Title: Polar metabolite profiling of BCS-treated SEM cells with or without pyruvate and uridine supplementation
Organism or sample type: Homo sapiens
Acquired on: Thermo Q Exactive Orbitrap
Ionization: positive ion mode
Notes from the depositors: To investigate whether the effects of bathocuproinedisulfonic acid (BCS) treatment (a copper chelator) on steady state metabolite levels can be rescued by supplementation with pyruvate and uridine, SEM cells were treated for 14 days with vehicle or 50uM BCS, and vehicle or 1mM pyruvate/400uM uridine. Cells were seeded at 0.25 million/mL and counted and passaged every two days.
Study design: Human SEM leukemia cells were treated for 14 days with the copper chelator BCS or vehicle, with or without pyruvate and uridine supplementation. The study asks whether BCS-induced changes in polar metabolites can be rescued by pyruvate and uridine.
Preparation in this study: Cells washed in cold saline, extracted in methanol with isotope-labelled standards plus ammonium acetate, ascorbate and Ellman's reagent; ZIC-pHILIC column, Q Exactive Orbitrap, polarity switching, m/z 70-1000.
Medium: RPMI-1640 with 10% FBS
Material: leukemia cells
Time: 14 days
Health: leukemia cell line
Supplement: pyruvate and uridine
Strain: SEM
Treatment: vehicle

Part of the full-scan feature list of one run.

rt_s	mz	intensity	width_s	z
107	520.507	7.8e5	10	-
107	740.516	7.6e5	12	1
107	882.594	7.1e5	9	1
107	685.196	7.1e5	7	-
108	834.594	9.0e6	12	1
108	836.604	7.9e6	10	1
108	744.548	3.9e6	13	1
108	792.581	1.8e6	10	1
108	856.574	1.7e6	10	1
108	796.575	1.6e6	13	1
108	794.560	1.6e6	12	1
108	858.589	1.6e6	12	1
108	105.032	1.6e6	9	-
108	820.614	1.4e6	10	1
108	860.605	1.4e6	10	1
108	822.628	9.4e5	12	1
108	804.546	7.8e5	9	1
108	87.734	6.3e5	9	-
110	810.592	3.1e7	10	1
110	808.577	2.3e7	10	1
110	782.560	1.6e7	10	1
110	832.579	7.9e6	9	1
110	806.562	6.8e6	9	1
110	794.597	6.3e6	12	1
110	796.612	5.7e6	13	1
110	474.007	5.3e6	9	1
110	814.624	3.9e6	15	1
110	768.580	3.8e6	12	1
110	780.544	2.7e6	10	1
110	399.248	1.9e6	9	1
110	772.611	1.9e6	12	1
110	718.531	1.8e6	13	1
110	90.065	1.5e6	7	-
110	87.510	1.4e6	10	-
110	798.591	1.3e6	9	1
110	780.580	1.3e6	10	1
110	446.990	1.2e6	9	1
110	89.842	1.1e6	10	-
110	830.562	1.1e6	9	1
110	854.558	9.9e5	10	1
110	466.173	8.6e5	7	-
110	312.325	8.3e5	6	-
110	700.564	7.9e5	9	-
110	742.531	7.8e5	10	1
110	86.951	7.6e5	7	-
110	90.177	7.3e5	7	-
110	864.636	6.8e5	7	1
110	730.567	6.5e5	21	1
110	818.597	6.4e5	12	1
111	760.575	8.7e7	13	1
111	786.592	6.0e7	13	1
111	788.606	3.9e7	15	1
111	732.547	3.0e7	10	1
111	758.559	2.3e7	12	1
111	784.575	1.3e7	12	1
111	746.563	8.4e6	13	1
111	746.600	6.8e6	13	1
111	706.530	6.5e6	12	1
111	118.065	5.0e6	4	-
111	774.590	4.4e6	13	1
111	84.508	4.3e6	13	-
111	730.532	4.2e6	10	1
111	772.575	3.9e6	13	1
111	718.567	3.8e6	12	1
111	184.073	3.8e6	15	1
111	434.310	3.7e6	10	1
111	87.399	3.0e6	12	-
111	744.584	2.8e6	12	1
111	756.543	2.5e6	12	1
111	77.038	2.2e6	6	-
111	84.620	2.1e6	12	-
111	766.564	2.1e6	10	1
111	774.627	2.1e6	15	1
111	800.607	1.8e6	10	1
111	704.516	1.5e6	12	1
111	81.394	1.5e6	10	-
111	720.582	1.4e6	13	1
111	84.284	1.1e6	9	-
111	716.552	1.1e6	15	1
111	124.999	9.8e5	13	-
111	84.507	8.9e5	12	-
111	87.734	8.7e5	10	-
111	720.545	8.6e5	12	1
111	824.608	7.5e5	12	1
111	690.535	7.2e5	6	-
111	388.210	6.8e5	13	-
111	822.593	6.8e5	15	1
111	692.550	6.7e5	12	-
113	163.075	6.3e7	10	1
113	393.284	3.2e7	9	1
113	343.152	2.7e7	9	1
113	360.178	1.5e7	10	1
113	376.257	1.4e7	9	1
113	442.035	9.3e6	10	1
113	401.204	2.1e6	9	-
113	352.158	2.0e6	9	-
113	470.066	1.5e6	12	1
113	327.006	8.5e5	12	-
113	754.527	8.4e5	10	1
113	502.039	8.1e5	10	-
113	421.315	7.1e5	7	-
113	824.645	6.2e5	12	1
114	149.059	3.0e8	10	1
114	315.121	1.3e8	10	1
114	332.147	1.0e8	10	1
114	150.062	3.3e7	10	1
114	105.033	1.5e7	9	1
114	311.184	4.4e6	10	1
114	373.173	1.8e6	10	1
114	329.003	1.0e6	10	-
114	321.240	7.6e5	10	-
116	118.065	8.0e6	7	1
116	701.550	2.0e6	12	-
116	171.137	1.0e6	9	-
116	453.366	9.3e5	12	1
117	703.567	1.9e7	13	1
117	337.103	1.9e6	10	1
117	218.138	1.9e6	9	-
117	862.616	1.8e6	15	1
117	813.676	1.8e6	22	1
117	675.534	9.6e5	10	1
117	78.174	9.2e5	13	-
117	149.051	8.3e5	10	-
117	260.164	7.7e5	9	-
117	293.194	7.4e5	9	-
117	731.599	7.3e5	15	-
117	280.135	7.2e5	16	-
117	501.113	6.7e5	13	-
117	384.293	6.6e5	6	-
117	205.158	6.4e5	13	-
119	239.127	4.6e6	10	1
119	358.366	1.1e6	13	-
119	171.149	1.1e6	283	-
120	228.195	8.1e6	10	1
120	309.226	2.1e6	7	1
120	192.138	1.5e6	7	-
122	264.078	6.1e6	9	1
122	348.063	2.2e6	9	1
122	214.180	9.6e5	10	-
122	299.231	8.9e5	9	-
123	524.369	3.1e6	10	1
123	272.221	1.7e6	9	1
123	254.211	1.6e6	9	1
123	217.106	1.5e6	9	-
123	178.122	1.4e6	102	1
123	295.210	1.2e6	7	1
123	242.174	1.2e6	9	-
123	522.354	1.1e6	10	1
123	296.130	9.2e5	15	1
123	356.012	9.1e5	7	-
123	378.985	6.2e5	7	-
125	335.104	1.4e7	9	1
125	160.042	1.1e7	9	1
125	176.070	5.0e6	7	1
125	251.184	4.2e6	9	1
125	211.096	2.5e6	9	-
125	163.132	9.6e5	7	-
125	357.086	8.9e5	7	-
125	380.161	7.4e5	9	-
126	496.338	1.6e6	10	1
126	250.062	1.3e6	9	-
126	473.081	7.1e5	10	1
129	216.195	2.2e6	7	1
129	237.169	1.5e6	7	-
129	309.125	8.6e5	7	-
129	520.331	6.6e5	7	-
131	287.232	1.7e6	7	1
131	476.304	9.7e5	7	1
131	181.158	9.5e5	7	-
131	180.101	6.8e5	9	-
132	226.179	8.3e7	7	1
132	244.190	5.0e7	7	1
132	228.158	8.3e6	7	1
132	198.185	3.9e6	7	1
132	180.174	3.1e6	7	1
132	266.172	3.0e6	7	-
132	208.169	2.0e6	7	1
132	302.242	1.9e6	7	1
132	432.278	1.2e6	7	1
132	163.148	1.2e6	7	-
132	236.046	1.0e6	7	-
132	227.164	9.8e5	7	-
132	289.247	9.3e5	7	-
132	243.206	7.8e5	9	-
134	459.066	1.2e7	9	1
134	193.143	2.3e6	7	1
134	388.252	1.6e6	7	1
134	343.293	7.5e5	9	1
135	135.101	1.9e6	7	-
137	344.226	2.3e6	6	-
137	249.134	9.2e5	6	-
138	212.164	1.3e7	6	1
138	230.174	6.5e6	6	1
138	300.200	4.3e6	6	1
138	222.031	4.0e6	6	1
138	283.174	2.9e6	6	-
138	190.118	1.4e6	6	-
138	184.169	8.6e5	7	-
138	516.007	7.8e5	7	-
138	166.159	6.2e5	6	-
140	239.148	2.3e7	6	1
140	192.159	1.7e7	7	1
140	238.082	4.6e6	6	1
140	445.050	3.8e6	6	1
140	325.101	1.7e6	6	1
140	427.093	1.7e6	6	1
140	400.241	1.6e6	6	1
140	258.169	1.3e6	6	-
140	240.159	8.6e5	6	-
140	196.096	7.5e5	7	-
141	256.175	5.3e6	6	-
141	239.066	5.0e6	18	1
141	198.148	4.7e6	6	1
141	216.159	1.5e6	6	-
141	404.073	9.7e5	6	-
141	133.086	9.4e5	9	-
143	195.122	1.6e7	12	1
143	431.034	1.3e6	6	1
143	212.149	9.1e5	14	1
150	167.081	6.2e6	14	1
150	114.091	3.5e6	15	1
159	138.091	2.1e6	14	1
162	172.133	1.0e6	21	-
164	151.096	8.3e6	15	1
164	168.123	2.3e6	15	1
170	166.097	1.0e7	6	-
174	304.298	9.0e5	23	1
176	190.097	7.0e5	27	1
177	166.097	1.9e7	26	1
177	183.076	4.2e6	8	1
177	201.087	2.2e6	8	1
177	149.071	1.3e6	37	1
179	102.055	2.4e6	11	1
179	256.092	6.6e5	17	1
180	155.081	1.0e6	17	1
185	144.982	1.8e6	27	1
186	123.055	2.6e6	11	1
188	417.019	1.9e6	23	1
195	170.117	1.2e6	33	1
201	482.903	1.7e6	33	1
201	240.086	6.4e5	19	1
203	910.843	7.6e5	24	1
207	311.072	1.0e6	16	1
207	252.108	7.0e5	18	1
210	466.905	3.4e6	25	1
212	185.092	1.0e7	19	1
212	289.091	9.2e6	18	1
212	127.039	6.3e6	18	1
212	101.071	5.3e6	15	1
212	878.868	2.6e6	19	1
212	290.086	8.5e5	15	1
216	450.931	1.1e7	27	1
216	170.081	3.7e6	13	1
216	873.913	1.5e6	26	1
217	127.086	1.1e6	7	1
217	479.943	9.2e5	65	1
222	477.948	5.1e6	66	-
222	101.071	1.2e6	10	-
225	232.153	2.4e6	25	1
239	410.938	1.1e6	72	-
241	172.060	1.4e6	18	1
241	232.081	1.3e6	15	1
245	180.086	1.3e6	28	1
247	478.951	1.0e6	63	-
248	445.975	8.3e7	72	1
254	257.076	1.0e7	61	-
254	343.111	1.0e6	22	1
260	258.079	1.2e6	59	1
267	136.061	1.8e7	15	1
270	117.085	6.3e5	6	-
277	114.066	2.5e6	13	1
277	289.054	2.0e6	20	1
277	117.085	1.9e6	15	-
280	220.117	4.1e6	80	1
285	187.180	7.1e5	13	1
292	148.060	1.8e6	29	1
299	88.075	1.6e6	12	1
304	120.080	4.8e6	19	-
304	148.060	1.6e6	9	-
305	166.086	1.1e7	15	1
307	130.159	1.2e6	42	-
308	176.113	2.4e7	22	-
308	129.104	1.2e7	22	-
308	175.110	1.9e6	19	-
310	128.101	8.3e5	22	-
310	185.092	7.7e5	23	1
314	130.159	2.4e6	15	1
317	413.981	1.3e6	58	-
321	158.117	5.7e6	13	1
321	140.107	9.9e5	13	1
332	86.096	8.7e5	6	-
333	132.102	5.6e6	7	-
336	445.976	1.7e6	6	1
340	809.971	1.1e7	58	1
340	158.117	2.8e6	16	-
340	378.966	1.7e6	72	1
342	414.003	1.6e8	69	1
346	353.115	4.4e6	7	1
348	139.119	1.3e7	18	-
348	415.096	1.5e6	10	1
348	431.090	8.7e5	10	1
349	364.987	1.6e6	88	1
351	351.008	1.4e6	85	-
351	367.003	8.5e5	13	1
352	127.061	7.2e6	15	1
352	301.047	2.7e6	15	1
352	168.011	2.4e6	18	1
352	336.022	8.6e5	22	-
354	337.029	6.7e6	18	1
354	204.122	4.8e6	16	1
354	418.959	4.6e6	16	1
354	814.927	2.0e6	22	1
354	319.018	1.9e6	18	1
354	112.050	1.6e6	10	1
354	335.014	7.2e5	18	-
355	92.110	2.8e6	12	-
355	434.933	1.0e6	21	1
357	132.102	1.6e7	23	-
357	86.096	4.7e6	22	-
361	231.097	6.1e5	28	1
364	118.086	4.7e7	16	1
364	144.982	8.0e5	137	-
365	139.119	3.2e7	15	1
365	132.102	3.1e7	12	1
365	86.096	9.6e6	13	1
365	92.110	7.6e6	16	-
365	120.065	5.9e6	19	-
365	100.112	6.1e5	62	-
367	138.115	9.8e5	19	-
367	226.179	6.4e5	64	1
370	133.072	8.9e5	13	-
371	102.055	9.3e6	10	-
371	171.112	1.7e6	177	-
376	130.159	1.8e6	28	1
379	102.055	1.1e7	18	1
385	150.058	1.1e7	12	1
385	188.070	6.2e6	18	1
385	205.097	5.4e6	18	1
385	203.102	1.1e6	34	-
386	156.072	2.7e7	21	-
386	138.048	8.9e6	21	1
386	133.031	4.1e6	21	1
386	109.063	1.4e6	19	-
386	158.067	1.2e6	19	-
386	155.068	1.2e6	21	-
386	104.053	6.7e5	19	-
391	233.076	6.8e5	49	-
406	102.127	6.5e5	36	1
407	152.056	2.4e6	14	1
407	113.107	1.2e6	15	1
410	161.164	6.4e5	29	-
415	104.070	6.9e5	78	-
416	129.102	1.7e6	8	-
416	158.154	1.1e6	23	1
422	129.102	2.4e6	12	1
422	203.138	6.5e5	15	1
424	120.065	1.6e7	17	1
427	185.092	3.2e6	14	1
427	124.100	1.5e6	6	-
428	173.201	1.0e6	164	-
428	165.050	6.9e5	35	1
430	88.112	1.5e6	11	1
431	219.097	8.0e5	9	1
433	388.985	1.6e6	9	1
433	230.186	1.2e6	10	1
433	130.050	7.0e5	10	-
433	189.087	6.2e5	9	-
434	124.100	7.4e6	10	-
434	118.086	6.3e6	16	1
434	257.076	5.4e6	9	1
434	282.082	4.6e6	10	1
434	77.091	2.2e6	10	-
434	275.087	2.1e6	10	1
434	256.092	1.3e6	9	1
434	88.075	1.1e6	7	-
434	72.081	7.6e5	12	-
434	182.048	6.6e5	9	-
436	303.081	1.1e6	9	1
436	538.003	8.1e5	9	1
437	170.092	4.3e6	10	1
437	75.075	1.5e6	6	-
440	156.101	7.8e5	15	1
442	122.084	3.4e7	13	-
442	117.073	8.8e6	6	1
442	70.065	3.9e6	12	1
442	121.081	1.1e6	13	-
443	116.070	1.6e8	13	1
445	263.075	5.0e6	19	1
445	378.137	4.1e6	12	1
445	384.151	8.9e5	12	1
446	245.065	1.6e6	18	1
452	130.067	1.8e6	6	-
454	118.086	5.7e6	27	-
454	185.092	2.2e6	6	-
454	247.092	1.8e6	6	1
454	124.100	1.7e6	6	-
454	130.159	1.2e6	60	-
454	249.107	9.7e5	6	-
454	231.097	7.3e5	6	-
454	203.102	6.9e5	6	-
